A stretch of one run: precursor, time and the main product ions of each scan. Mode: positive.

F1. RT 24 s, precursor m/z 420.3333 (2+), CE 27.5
peak_mz	I
65.6148	290
65.6167	432
80.9486	144
83.0863	177
89.0605	343
95.0862	251
96.9645	318
107.0862	189
121.1018	237
133.0862	272
135.1172	989
151.0968	158
153.1278	247
164.9211	185
171.1381	152
191.1797	413
195.1232	1000
294.8793	303

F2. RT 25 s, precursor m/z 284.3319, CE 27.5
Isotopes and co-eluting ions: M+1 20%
peak_mz	I
57.9987	7
60.0816	20
80.9486	7
81.1006	6
89.0604	17
96.9621	14
96.9648	11
102.0920	11
145.1013	7
164.9209	302
226.8921	12
241.8958	7
244.9021	11
284.3318	1000

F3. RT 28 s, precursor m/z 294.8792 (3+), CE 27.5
peak_mz	I
66.2316	72
90.9773	97
96.9224	76
96.9651	28
103.0760	21
158.9645	63
164.9210	1000
226.8914	77
244.9021	99
266.8939	35
267.9182	22
277.2168	75
286.9487	112

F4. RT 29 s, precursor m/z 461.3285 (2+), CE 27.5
peak_mz	I
65.7294	414
65.7314	525
80.9485	92
83.0863	88
89.0604	1000
96.9616	144
96.9647	329
107.0861	135
120.0894	132
133.0862	627
135.1172	952
149.1172	132
149.1329	130
164.9209	125
177.1131	188
195.1231	109
278.1807	88
489.6248	109

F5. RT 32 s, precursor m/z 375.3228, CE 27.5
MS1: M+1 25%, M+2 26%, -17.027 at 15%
peak_mz	I
61.0903	108
90.9773	275
96.9637	649
97.8609	112
129.0188	360
164.9210	1000
180.8948	255
222.8789	234
238.8533	107
306.8521	676

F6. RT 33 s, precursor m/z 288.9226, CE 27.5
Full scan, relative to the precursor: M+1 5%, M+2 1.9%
peak_mz	I
90.9774	1000
96.9633	22
220.9351	121

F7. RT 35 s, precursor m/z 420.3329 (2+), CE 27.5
peak_mz	I
65.7055	691
83.0862	134
89.0604	353
90.9774	167
95.0861	225
96.9635	302
107.0861	198
121.1018	172
133.0865	323
135.1172	1000
149.1331	135
151.0970	193
153.1277	203
164.9209	175
191.1800	453
195.1232	999
294.8789	255
360.8924	132

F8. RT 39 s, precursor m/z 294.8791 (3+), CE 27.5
peak_mz	I
66.2300	85
83.0863	21
90.9773	118
96.9224	64
96.9627	30
103.0760	20
137.0602	32
158.9645	66
164.9209	1000
167.1433	28
226.8909	57
244.9022	123
266.8937	35
267.9186	21
277.2170	47
286.9490	122
294.8791	20

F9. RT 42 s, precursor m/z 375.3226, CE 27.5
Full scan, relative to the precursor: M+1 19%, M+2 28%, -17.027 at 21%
peak_mz	I
54.9099	87
58.9352	87
61.0613	103
80.9488	132
82.0175	95
90.9772	305
96.9647	355
105.1049	109
129.0186	240
164.9211	1000
180.8947	146
222.8800	117
244.9615	97
287.0151	104
306.8524	320

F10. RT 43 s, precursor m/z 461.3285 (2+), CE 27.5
peak_mz	I
66.3532	398
66.3556	212
66.3593	123
66.3609	205
66.3623	182
66.3638	177
83.0864	123
89.0604	909
95.0860	120
96.9632	350
107.0710	130
107.0861	141
121.1016	165
133.0864	1000
135.1172	650
149.1175	215
164.9210	205
177.1129	297

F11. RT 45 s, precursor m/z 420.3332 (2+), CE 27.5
peak_mz	I
62.0609	44
65.8646	28
80.9486	50
81.0707	28
90.9773	40
102.0920	1000
123.1173	188
128.1074	32
135.1172	50
137.0812	27
158.9645	33
184.1701	73
195.1232	49
216.9231	53
219.0866	40
226.9518	27
280.1398	35
320.1710	134

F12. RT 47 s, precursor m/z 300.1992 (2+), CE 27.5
peak_mz	I
62.0609	108
81.0706	119
89.0604	92
102.0919	692
123.1173	546
143.0944	232
159.0655	171
193.1389	1000
193.6407	91
202.1078	312
216.1235	582
218.1755	181
250.1548	186
300.1996	220
302.1967	271
324.2175	75
345.2391	74
416.2286	124

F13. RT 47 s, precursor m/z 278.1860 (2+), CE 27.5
peak_mz	I
58.0660	500
81.0706	103
84.0815	75
99.0447	63
115.0395	58
123.1173	500
140.1437	172
159.0656	190
171.1258	1000
171.6276	114
184.1337	52
202.1079	237
212.1650	78
216.1236	405
258.1706	494
278.1862	164
380.2803	63
397.3069	53

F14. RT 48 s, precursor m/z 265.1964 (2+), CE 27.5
peak_mz	I
62.0609	226
81.0706	130
86.0971	692
102.0919	1000
106.0868	96
123.1173	608
146.0987	88
146.1179	408
183.1133	91
193.1390	157
202.1078	91
215.1521	286
265.1970	417
302.1967	206
328.1935	83
346.2231	390
389.2649	74
468.3347	84

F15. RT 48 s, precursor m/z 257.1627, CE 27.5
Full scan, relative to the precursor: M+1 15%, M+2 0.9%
peak_mz	I
66.3537	21
96.9632	8
257.1630	1000

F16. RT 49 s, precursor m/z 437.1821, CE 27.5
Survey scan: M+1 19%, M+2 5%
peak_mz	I
203.0084	304
257.1630	1000
263.0660	21

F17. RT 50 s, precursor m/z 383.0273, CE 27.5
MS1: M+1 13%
peak_mz	I
58.0660	171
102.0922	26
123.1173	46
140.1438	33
184.1701	41
203.0084	1000
221.0195	33
244.0349	43
263.0659	88
267.1207	53
281.1364	28
327.1420	154
383.0278	44

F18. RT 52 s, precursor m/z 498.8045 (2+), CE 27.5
peak_mz	I
81.0706	96
84.0814	96
90.9773	89
123.1173	393
158.9644	154
159.0656	125
184.1336	81
202.1078	281
216.1235	1000
226.9519	185
284.1862	122
284.6838	363
285.1831	71
291.1940	146
391.7442	390
485.2869	150
498.8050	87
699.4077	157

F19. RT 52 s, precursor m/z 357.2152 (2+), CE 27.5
peak_mz	I
65.8099	60
81.0706	107
90.9773	76
99.0446	65
115.0394	68
123.1172	459
143.0944	472
159.0656	263
176.0922	93
184.1337	148
202.1078	359
216.1235	1000
220.9350	99
250.1548	732
250.6566	107
324.2177	72
357.2144	77
416.2289	202

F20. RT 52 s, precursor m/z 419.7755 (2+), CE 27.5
peak_mz	I
81.0706	178
84.0815	216
102.0919	187
123.1173	755
140.1437	308
171.1258	182
202.1078	640
212.1649	268
216.1236	905
240.1940	267
258.1707	122
284.1862	154
312.7151	1000
313.2167	271
341.2442	224
419.7758	344
485.2872	137
541.3497	303

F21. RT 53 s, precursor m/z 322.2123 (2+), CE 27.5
peak_mz	I
66.3567	70
102.0920	254
104.0712	102
123.1173	206
136.0760	109
159.0657	65
160.1125	232
165.1077	88
193.1389	68
215.1521	355
216.1236	141
219.1749	1000
246.1340	76
260.1500	60
272.1685	66
322.2127	66
346.2224	54
460.2537	62

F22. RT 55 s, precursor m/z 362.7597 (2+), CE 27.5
peak_mz	I
58.0661	384
62.0610	135
81.0707	121
84.0816	92
90.9773	247
102.0920	1000
123.1173	456
129.0187	137
140.1438	163
158.9645	215
164.9209	189
202.1079	391
212.1651	206
294.8794	165
312.7153	306
341.2442	145
362.7597	622
541.3502	279

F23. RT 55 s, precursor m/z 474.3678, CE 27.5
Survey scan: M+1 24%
peak_mz	I
83.0862	23
84.0815	47
87.0447	47
89.0605	23
96.9622	87
96.9657	60
102.0920	1000
123.1174	49
133.0869	21
164.9210	26
166.0633	25
216.1237	51
228.7737	27
240.1722	115
240.1940	823
257.1633	88
260.1501	55
294.2223	43

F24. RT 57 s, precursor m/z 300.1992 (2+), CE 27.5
peak_mz	I
57.0708	89
62.0610	135
81.0707	130
102.0920	666
123.1173	612
143.0945	283
159.0656	179
164.9209	77
193.1390	1000
193.6409	106
202.1078	335
216.1236	543
250.1549	269
300.1995	206
302.1969	255
324.2174	73
416.2291	131
459.2720	70

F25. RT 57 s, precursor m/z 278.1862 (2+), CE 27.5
peak_mz	I
58.0661	333
65.6549	50
81.0706	91
84.0815	54
99.0447	46
123.1173	405
140.1438	156
156.1387	119
159.0656	161
171.1258	1000
171.6276	81
184.1338	45
202.1079	203
212.1650	61
216.1236	356
258.1706	394
278.1865	169
380.2802	46

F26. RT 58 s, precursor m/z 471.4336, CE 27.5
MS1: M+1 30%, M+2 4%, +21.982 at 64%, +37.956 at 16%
peak_mz	I
89.0604	25
90.9772	23
96.9631	32
102.0919	39
123.1172	20
133.0866	21
164.9210	24
200.2013	119
225.2012	34
226.1977	1000
228.2326	123
253.2330	39
254.2290	991
286.2556	36
288.2345	24
314.2865	66
471.4342	310

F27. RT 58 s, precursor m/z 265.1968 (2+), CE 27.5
peak_mz	I
62.0610	206
81.0707	131
85.0655	75
86.0972	124
102.0920	1000
106.0869	86
123.1173	531
146.0987	91
146.1179	387
181.0652	237
193.1390	186
202.1078	90
215.1521	332
265.1964	420
302.1969	200
328.1936	68
346.2231	352
389.2666	73

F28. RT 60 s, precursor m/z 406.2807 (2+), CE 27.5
peak_mz	I
62.0610	61
66.4596	75
81.0707	87
87.0448	129
102.0920	1000
123.1173	338
129.0186	90
144.1023	614
146.0987	61
146.1179	135
185.0813	288
202.1079	193
234.1776	68
284.1861	114
306.2070	70
585.3759	195
627.3878	63
629.4023	114

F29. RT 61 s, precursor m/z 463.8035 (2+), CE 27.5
peak_mz	I
102.0919	408
103.0953	62
123.1173	162
184.1700	76
185.1734	41
202.1076	42
216.1234	102
219.1746	84
220.1781	89
266.1757	170
267.1791	189
322.2381	45
323.2415	107
356.7416	99
362.2697	269
363.2730	1000
364.2759	64
463.8006	53

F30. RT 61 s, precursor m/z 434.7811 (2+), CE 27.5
peak_mz	I
66.3504	76
81.0706	156
84.0816	85
102.0920	931
123.1173	473
145.0500	65
184.1701	97
202.1078	1000
234.1780	120
259.1700	66
284.1863	255
284.6838	113
334.7283	419
335.2300	79
434.7811	332
485.2862	169
585.3757	226
685.3921	120

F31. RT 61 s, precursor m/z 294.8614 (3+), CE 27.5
peak_mz	I
81.0706	280
90.9774	141
102.0920	469
123.1173	806
143.0945	524
159.0656	117
164.9209	1000
184.1339	134
190.1249	116
193.1390	386
202.1078	623
216.1235	432
245.1504	153
250.1549	170
286.9488	101
302.1970	328
345.2391	127
416.2288	119

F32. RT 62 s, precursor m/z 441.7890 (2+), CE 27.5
peak_mz	I
81.0707	165
84.0815	104
102.0920	1000
123.1173	629
184.1337	135
184.1701	147
202.1078	375
216.1235	901
234.1780	227
284.1863	201
284.6839	343
334.7282	783
335.2298	209
391.7444	123
441.7890	342
485.2870	203
585.3759	229
699.4078	126

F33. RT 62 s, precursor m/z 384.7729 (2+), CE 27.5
peak_mz	I
62.0609	73
81.0706	61
84.0815	33
102.0919	1000
123.1173	193
128.1074	43
184.1701	62
193.1390	52
202.1079	108
234.1781	112
284.1862	80
302.1970	34
334.7282	136
335.2299	35
384.7729	301
485.2872	28
585.3760	245
586.3791	62

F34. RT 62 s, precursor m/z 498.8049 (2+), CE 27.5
peak_mz	I
81.0706	92
84.0815	92
123.1173	413
159.0656	107
184.1336	94
202.1079	285
216.1236	1000
250.1550	53
284.1863	100
284.6838	399
285.1826	79
291.1941	119
298.2021	66
391.7443	391
392.2458	70
485.2872	156
498.8051	86
699.4078	155

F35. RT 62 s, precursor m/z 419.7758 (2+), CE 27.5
peak_mz	I
81.0706	168
84.0815	184
123.1173	658
140.1437	264
159.0656	87
171.1258	208
184.1337	110
202.1079	579
212.1650	230
216.1236	767
258.1705	134
284.1864	135
312.7152	1000
313.2168	271
341.2442	189
419.7755	337
485.2871	132
541.3501	246

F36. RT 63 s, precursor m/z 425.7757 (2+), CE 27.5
peak_mz	I
81.0707	103
84.0815	114
123.1173	510
143.0944	115
184.1337	276
202.1079	304
245.1501	61
264.6682	164
284.1862	143
284.6838	1000
285.1852	219
297.6916	92
384.7365	627
385.2381	213
425.7758	826
485.2868	71
528.3296	66
728.4342	65

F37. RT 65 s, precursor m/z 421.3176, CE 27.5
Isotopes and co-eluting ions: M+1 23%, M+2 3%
peak_mz	I
376.2604	1000
394.2711	42

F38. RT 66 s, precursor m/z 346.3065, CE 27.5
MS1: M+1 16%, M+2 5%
peak_mz	I
274.2747	1000
346.3109	29

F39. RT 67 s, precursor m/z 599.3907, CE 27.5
peak_mz	I
102.0920	104
123.1174	26
184.1700	52
216.1235	78
281.2642	49
282.2604	1000
283.2637	31
298.2019	49
300.2709	50
300.2901	30
326.2673	52
326.2867	95
342.3180	83
385.2705	28
599.3915	50

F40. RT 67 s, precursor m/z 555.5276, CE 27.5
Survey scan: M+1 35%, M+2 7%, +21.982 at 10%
peak_mz	I
256.2640	117
281.2640	49
282.2603	1000
342.3179	40
555.5283	143

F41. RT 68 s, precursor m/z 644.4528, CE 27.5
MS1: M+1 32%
peak_mz	I
230.2483	1000

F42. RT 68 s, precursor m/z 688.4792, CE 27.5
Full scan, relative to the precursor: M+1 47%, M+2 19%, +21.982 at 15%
peak_mz	I
230.2483	45
274.2746	1000

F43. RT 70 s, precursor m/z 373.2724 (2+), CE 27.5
peak_mz	I
62.0609	161
81.0706	109
102.0920	1000
123.1173	541
193.1391	112
219.1748	521
234.1782	282
234.6801	70
266.1756	76
302.1969	492
323.2279	141
362.2697	655
363.2731	105
373.2724	803
424.3066	78
441.3336	177
562.3753	325
563.3783	68

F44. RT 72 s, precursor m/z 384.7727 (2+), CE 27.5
peak_mz	I
62.0609	77
81.0706	55
102.0920	1000
123.1173	198
128.1075	47
184.1701	69
193.1390	60
202.1078	128
234.1781	118
284.1862	80
302.1966	37
314.7126	35
334.7282	165
335.2298	37
384.7729	414
485.2870	43
585.3760	252
586.3792	56

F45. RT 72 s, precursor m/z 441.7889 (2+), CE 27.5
peak_mz	I
81.0706	150
102.0919	1000
119.0860	186
123.1173	647
184.1336	176
184.1700	124
202.1078	338
216.1235	866
234.1781	233
284.1862	221
284.6838	378
334.7281	796
335.2298	270
391.7442	151
441.7889	344
485.2868	226
585.3760	247
699.4074	108

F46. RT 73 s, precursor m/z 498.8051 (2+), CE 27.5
peak_mz	I
81.0707	95
84.0816	86
123.1173	422
159.0656	124
164.9210	87
184.1336	95
202.1079	271
216.1235	1000
250.1548	75
284.1864	99
284.6838	358
285.1825	88
291.1939	146
391.7442	405
392.2458	90
485.2870	144
498.8050	84
699.4073	137

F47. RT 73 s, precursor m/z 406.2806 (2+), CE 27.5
peak_mz	I
66.3580	153
81.0705	106
87.0447	81
102.0919	1000
123.1173	418
129.0187	289
144.1022	611
146.0987	99
146.1180	188
185.0813	653
202.1077	203
245.1391	104
259.1547	98
282.2605	296
284.1865	138
305.1504	78
585.3759	220
629.4012	91

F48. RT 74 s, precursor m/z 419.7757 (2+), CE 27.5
peak_mz	I
81.0706	147
84.0814	189
123.1173	622
135.1172	155
140.1437	245
171.1257	152
184.1336	120
195.1234	162
202.1078	545
212.1650	293
216.1235	730
258.1705	134
284.1860	118
312.7151	1000
313.2166	239
341.2441	196
419.7756	289
541.3498	253

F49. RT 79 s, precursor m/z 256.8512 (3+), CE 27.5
peak_mz	I
57.0708	76
62.0609	101
81.0706	248
85.0656	105
102.0920	1000
123.1173	631
143.0945	191
164.6101	109
193.1390	752
193.6408	108
202.1080	365
223.4878	68
234.1783	63
240.0973	222
293.1915	82
302.1969	487
324.2180	65
345.2394	219

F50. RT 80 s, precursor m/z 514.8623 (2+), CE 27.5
peak_mz	I
81.0707	113
84.0815	101
89.0604	54
102.0920	1000
123.1173	378
184.1703	64
202.1078	263
219.1749	161
284.1860	155
362.2696	884
363.2726	109
364.2672	88
464.8166	80
514.8622	640
585.3762	339
586.3787	56
845.5526	213
846.5586	95

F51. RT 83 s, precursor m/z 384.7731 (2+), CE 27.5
peak_mz	I
62.0609	76
81.0706	57
84.0815	37
102.0920	1000
123.1173	207
128.1075	37
184.1701	75
193.1391	71
202.1079	129
234.1781	122
284.1864	88
284.6841	35
334.7283	214
335.2300	55
384.7730	325
485.2875	41
585.3759	233
586.3792	53

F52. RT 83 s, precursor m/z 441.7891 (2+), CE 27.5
peak_mz	I
81.0706	155
102.0920	1000
123.1173	645
184.1336	183
184.1701	137
202.1078	404
216.1236	937
234.1781	251
284.1863	224
284.6838	365
291.1939	110
334.7282	813
335.2299	205
391.7444	182
441.7891	396
485.2870	219
585.3755	275
699.4073	137

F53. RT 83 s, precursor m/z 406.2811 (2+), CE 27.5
peak_mz	I
65.6509	406
81.0707	121
87.0447	110
96.9640	169
102.0919	944
123.1173	415
129.0187	383
144.1023	499
146.1180	158
185.0814	1000
202.1078	220
212.1189	81
234.1783	83
245.1391	126
259.1548	190
284.1864	135
585.3759	192
629.4012	129

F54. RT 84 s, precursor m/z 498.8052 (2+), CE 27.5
peak_mz	I
81.0707	109
84.0815	89
123.1173	431
159.0656	115
164.9210	127
184.1337	97
202.1079	252
216.1236	1000
284.1863	121
284.6838	319
285.1834	70
291.1941	139
294.8791	66
298.2028	80
391.7443	340
392.2462	71
485.2870	150
699.4075	139

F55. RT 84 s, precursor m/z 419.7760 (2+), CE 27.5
peak_mz	I
81.0706	170
84.0815	234
89.0605	166
123.1173	728
135.1172	439
140.1438	290
171.1258	173
191.1799	220
195.1232	408
202.1079	708
212.1651	223
216.1236	917
312.7150	1000
313.2170	258
341.2442	222
419.7762	372
485.2872	150
541.3499	278

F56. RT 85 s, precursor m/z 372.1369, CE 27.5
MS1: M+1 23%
peak_mz	I
66.0957	296
82.9456	541
89.0605	657
90.9773	341
95.0861	311
96.9621	1000
96.9655	721
98.9854	286
133.0863	382
148.1127	313
198.0020	309
227.9267	316
268.2642	346
269.2672	879
283.2638	689
303.3700	350
327.0788	919

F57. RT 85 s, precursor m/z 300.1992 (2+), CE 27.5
peak_mz	I
58.0660	254
62.0609	250
66.3580	292
89.0603	389
102.0919	881
104.0712	315
123.1173	778
133.0863	357
143.0945	313
164.9210	611
193.1390	1000
202.1081	490
216.1235	641
250.1551	335
256.2641	396
265.2165	311
282.2607	425
302.1963	245

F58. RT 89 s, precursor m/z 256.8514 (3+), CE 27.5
peak_mz	I
57.0708	85
62.0610	134
81.0706	205
85.0656	99
96.9641	139
102.0919	1000
120.9877	62
123.1172	732
140.0686	91
143.0945	211
164.6100	96
193.1390	842
193.6406	70
202.1078	414
284.1861	66
302.1967	559
324.2172	89
345.2389	248

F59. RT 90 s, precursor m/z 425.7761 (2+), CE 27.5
peak_mz	I
66.5281	126
80.9485	144
81.0707	166
123.1173	578
184.1337	260
202.1078	483
207.1496	965
208.1529	132
219.1748	1000
220.1784	146
264.6687	137
284.1868	163
284.6837	873
285.1848	215
384.7365	731
385.2386	271
425.7758	848
485.2859	137

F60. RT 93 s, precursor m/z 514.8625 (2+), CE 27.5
peak_mz	I
81.0705	155
84.0814	119
89.0604	375
102.0919	974
123.1172	407
133.0863	269
164.9212	88
177.1125	94
180.8950	155
202.1077	265
219.1749	118
284.1857	136
362.2697	1000
364.2665	126
464.8163	109
514.8622	577
585.3760	397
845.5579	266

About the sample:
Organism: Homo sapiens
Instrument: Thermo Q Exactive Orbitrap
Sample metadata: clinical group: healthy; material: adipose tissue; extract: acetonitrile phase (polar lipids); sample source: Gluteal WAT; extraction phase: ACN; chromatography: Reversed phase; Thermo Accucore C18 (150 x 2.1mm,2.6um)
Title: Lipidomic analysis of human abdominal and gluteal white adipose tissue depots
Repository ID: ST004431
